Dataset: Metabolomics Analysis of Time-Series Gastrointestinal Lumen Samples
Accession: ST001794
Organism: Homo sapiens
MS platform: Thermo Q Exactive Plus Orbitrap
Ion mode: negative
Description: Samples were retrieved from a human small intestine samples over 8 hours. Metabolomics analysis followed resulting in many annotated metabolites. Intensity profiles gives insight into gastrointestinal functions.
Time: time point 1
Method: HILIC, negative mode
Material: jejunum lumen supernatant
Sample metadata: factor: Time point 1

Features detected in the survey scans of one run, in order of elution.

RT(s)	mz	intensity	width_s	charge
528	248.9809	1.2e5	3	1
528	367.1392	6.8e4	3	-
528	73.0137	6.4e4	3	-
528	244.9623	5.5e4	3	-
528	287.1164	5.2e4	3	-
528	353.0865	2.6e5	34	1
528	305.0837	2.0e5	3	1
528	236.0899	1.1e5	3	-
528	192.0303	7.8e4	4	-
528	269.0337	5.8e4	3	-
529	75.0294	4.3e5	3	1
529	315.0392	8.9e4	3	-
529	129.0176	8.6e4	5	-
529	406.1190	8.3e4	3	-
529	448.1634	7.2e4	4	-
529	446.1498	6.4e4	4	-
529	165.0112	2.3e5	5	-
529	104.0337	3.9e5	4	-
529	196.9486	6.3e4	4	-
529	343.1231	4.3e5	4	1
529	389.1288	2.8e5	4	1
530	206.9776	1.0e5	5	-
530	243.0278	7.6e4	5	-
530	131.0445	1.7e5	1	-
530	61.9868	1.6e5	8	-
530	134.0633	1.4e5	1	-
530	140.9844	5.6e4	4	-
530	311.0152	5.3e4	3	-
530	409.0949	8.4e4	3	1
531	455.1002	1.2e5	2	1
531	426.1239	8.2e4	3	1
531	261.0886	7.8e4	2	-
531	221.0654	6.9e4	4	-
531	115.0465	6.0e4	2	-
531	264.1073	5.7e4	2	-
531	476.1795	1.9e5	2	1
531	199.0322	1.3e5	2	-
531	202.0510	1.2e5	2	1
531	114.0180	6.2e4	6	-
532	473.1607	2.7e5	2	1
532	113.0340	1.4e5	4	-
532	271.9732	1.0e5	2	-
532	274.9921	9.0e4	2	-
532	133.0647	8.9e4	2	-
532	133.0571	7.9e4	5	-
532	132.0479	5.7e4	3	-
532	233.9346	9.9e4	17	-
532	337.0762	9.9e4	3	-
532	303.0990	7.1e4	5	-
533	360.1400	9.7e4	3	1
533	513.1609	9.4e4	4	1
533	130.0461	3.7e5	2	-
533	133.0650	3.1e5	3	-
533	233.9287	1.3e5	16	-
533	129.0177	9.3e4	17	-
533	355.0670	7.3e4	3	-
534	232.9305	5.3e5	16	-
534	107.0858	4.9e5	3	1
534	191.0182	4.7e5	4	-
534	130.0462	4.0e5	3	-
534	292.0042	3.2e5	4	1
534	229.9360	2.6e5	16	-
534	147.0283	2.5e5	16	-
534	132.0587	2.1e5	3	-
534	343.0991	2.1e5	3	1
534	345.1118	1.7e5	3	1
534	488.1603	1.5e5	3	1
534	196.9746	1.4e5	3	-
534	325.1427	1.3e5	3	1
534	133.0126	1.2e5	6	-
534	128.0336	1.1e5	4	-
534	157.9296	1.0e5	6	-
534	147.0477	8.3e4	4	1
534	490.1730	8.2e4	3	-
534	353.0545	8.2e4	3	1
534	102.0544	7.8e4	3	-
534	186.9324	6.9e4	15	-
534	637.2337	5.6e4	3	-
534	129.0398	5.5e4	2	-
534	188.9401	1.7e5	15	1
534	390.8688	1.5e5	16	1
534	635.2212	1.1e5	2	1
534	318.0984	1.0e5	3	-
534	320.1111	9.6e4	3	-
534	185.9459	8.8e4	7	-
534	143.9504	1.1e5	16	-
534	286.9728	5.6e4	3	-
535	112.9841	3.8e5	2	-
535	100.9320	1.2e5	7	-
535	531.1547	9.7e4	5	-
535	219.0633	9.1e4	7	-
535	248.9885	8.7e4	6	-
535	207.0220	7.9e4	7	-
535	134.0634	4.6e5	2	-
535	217.0509	1.7e5	7	-
535	171.0451	9.8e4	7	-
535	165.0177	6.6e4	8	-
535	140.9843	5.4e4	2	-
536	374.1554	2.1e5	3	1
536	221.9016	8.0e4	4	-
536	521.1258	5.5e4	4	-
536	357.2243	1.5e5	3	1
536	219.0973	1.1e5	3	1
536	239.0329	9.9e4	5	-
537	65.0129	1.2e5	8	-
537	175.0709	7.6e4	3	-
537	202.0511	5.3e4	5	-
537	116.9269	2.4e5	11	-
537	174.0869	1.3e5	3	1
537	131.0809	6.9e4	3	-
537	119.0332	5.0e4	3	-
538	199.0322	6.2e4	6	-
538	61.9868	2.0e5	4	-
538	140.9844	5.8e4	3	-
538	179.0546	4.8e5	5	1
538	214.0472	2.1e5	3	1
538	105.0177	8.6e4	5	-
539	101.0228	1.6e5	23	1
539	337.0764	9.6e4	2	1
539	131.0333	5.3e4	1	-
539	89.0228	4.1e5	5	-
539	65.0129	8.6e4	2	-
539	221.0653	7.2e4	7	-
539	119.0333	5.3e4	4	-
539	274.1035	5.1e4	3	-
539	102.9552	9.0e4	3	-
539	404.1030	2.1e5	8	-
539	426.1240	6.3e4	6	1
540	455.1002	2.1e5	8	-
540	343.1232	9.2e4	4	1
540	389.1297	5.4e4	4	1
541	65.0129	1.0e5	2	-
541	752.3200	5.8e4	2	1
541	89.0228	4.6e5	1	-
542	89.0228	4.5e5	5	-
542	61.9868	1.8e5	2	-
542	140.9844	6.7e4	4	-
542	107.0525	9.1e4	6	-
542	65.0129	8.7e4	1	-
542	116.9269	2.2e5	1	-
542	75.0071	1.1e5	3	-
542	409.0949	9.2e4	7	1
542	451.1208	7.7e4	3	-
543	105.0177	8.9e4	1	-
543	305.0633	5.7e4	3	-
543	65.0129	1.1e5	3	-
543	105.0177	8.9e4	1	-
543	140.9844	7.0e4	1	-
544	361.0895	1.2e5	3	1
544	149.0631	2.9e5	2	-
544	61.9868	2.0e5	4	-
544	371.1180	7.9e4	3	1
544	102.9552	1.4e5	6	-
545	395.0945	6.7e4	3	1
545	75.0071	1.0e5	2	-
545	100.9320	7.5e4	8	-
545	146.9370	2.0e5	4	-
546	140.9844	7.4e4	2	-
546	393.0791	5.2e4	4	-
546	116.9269	2.4e5	2	-
546	172.9564	1.3e5	24	-
546	316.9466	6.0e4	10	-
546	140.9844	7.2e4	3	-
546	180.9715	6.2e4	22	-
547	132.8662	5.4e5	37	-
547	146.9370	2.1e5	3	1
547	75.0071	1.1e5	3	-
547	180.8981	6.8e4	25	-
547	61.9868	2.0e5	5	-
547	105.0177	9.7e4	3	-
547	326.9020	5.7e4	20	-
547	98.9052	5.0e4	31	-
547	240.9097	7.0e4	28	-
547	104.9522	5.2e4	11	-
547	102.9552	1.6e5	3	-
548	87.0071	7.9e4	3	-
548	248.9594	1.1e5	21	-
548	65.0129	8.7e4	3	-
548	160.8404	8.7e4	11	-
548	386.2395	6.5e4	3	1
548	208.9333	1.0e5	11	-
548	89.0228	4.1e5	2	-
548	116.9269	2.3e5	3	-
548	105.0177	1.0e5	2	-
548	162.8375	9.0e4	11	-
548	170.8317	6.5e4	11	-
549	167.9957	2.7e5	3	1
549	65.0129	8.9e4	2	-
550	457.1165	8.3e4	4	1
550	259.0119	6.9e4	2	-
550	521.1258	6.0e4	4	1
550	531.1549	1.0e5	3	1
550	75.0071	1.0e5	5	-
550	429.1342	6.3e4	4	1
551	267.0712	1.2e5	2	1
551	149.0631	1.1e5	6	-
551	419.1059	8.6e4	4	1
551	409.0948	1.1e5	12	-
552	406.1188	1.3e5	4	1
552	100.9320	7.9e4	1	-
